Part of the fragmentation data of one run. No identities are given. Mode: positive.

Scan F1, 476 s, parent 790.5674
146.980|0.077
184.073|1.000
185.077|0.077
307.303|0.094
352.288|0.049
603.530|0.074
605.552|0.223
606.548|0.128
731.496|0.090
735.541|0.060
788.616|0.090

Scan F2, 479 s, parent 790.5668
125.001|0.128
146.984|0.099
184.073|1.000
185.076|0.080
307.300|0.053
605.549|0.232
606.553|0.104
735.533|0.089
736.547|0.054
788.616|0.134

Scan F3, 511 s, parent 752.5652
146.981|0.107
184.073|1.000
570.519|0.067
571.533|0.050
693.474|0.091
694.499|0.121
695.525|0.063
752.557|0.052

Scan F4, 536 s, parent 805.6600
146.980|0.037
184.073|1.000
185.076|0.123
186.077|0.031
522.359|0.126
772.623|0.032
802.640|0.038

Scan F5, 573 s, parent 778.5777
86.098|0.053
125.002|0.042
146.981|0.420
184.073|1.000
185.075|0.165
186.080|0.060
577.521|0.159
578.523|0.044
599.506|0.235
600.510|0.047
723.494|0.278
724.495|0.055
776.621|0.042
778.571|0.069

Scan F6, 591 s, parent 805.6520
146.981|0.101
184.073|1.000
185.075|0.071
522.358|0.125
523.356|0.032
625.512|0.034
626.582|0.121
627.593|0.032
749.509|0.031
750.574|0.079
751.579|0.041
772.624|0.044
802.638|0.030

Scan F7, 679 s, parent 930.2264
300.062|0.032
355.066|0.026
356.075|0.032
359.027|0.027
431.092|0.026
799.676|0.030
867.731|0.065
868.744|0.043
926.794|0.049
930.226|1.000

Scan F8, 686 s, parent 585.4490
529.388|0.029
585.449|1.000

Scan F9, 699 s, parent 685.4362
685.437|1.000

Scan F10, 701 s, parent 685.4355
684.959|0.005
685.437|1.000

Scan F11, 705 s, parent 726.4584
685.436|1.000
686.439|0.542
687.442|0.124

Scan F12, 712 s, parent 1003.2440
299.065|0.042
355.071|0.069
356.072|0.066
357.068|0.102
359.027|0.048
373.091|0.029
374.096|0.028
429.085|0.042
867.740|0.039
1003.243|1.000

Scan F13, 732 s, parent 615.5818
418.992|0.049
615.584|1.000

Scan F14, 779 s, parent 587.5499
585.528|0.026
587.549|1.000

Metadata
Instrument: maXis
Method: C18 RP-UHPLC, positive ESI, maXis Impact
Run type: blank
Study: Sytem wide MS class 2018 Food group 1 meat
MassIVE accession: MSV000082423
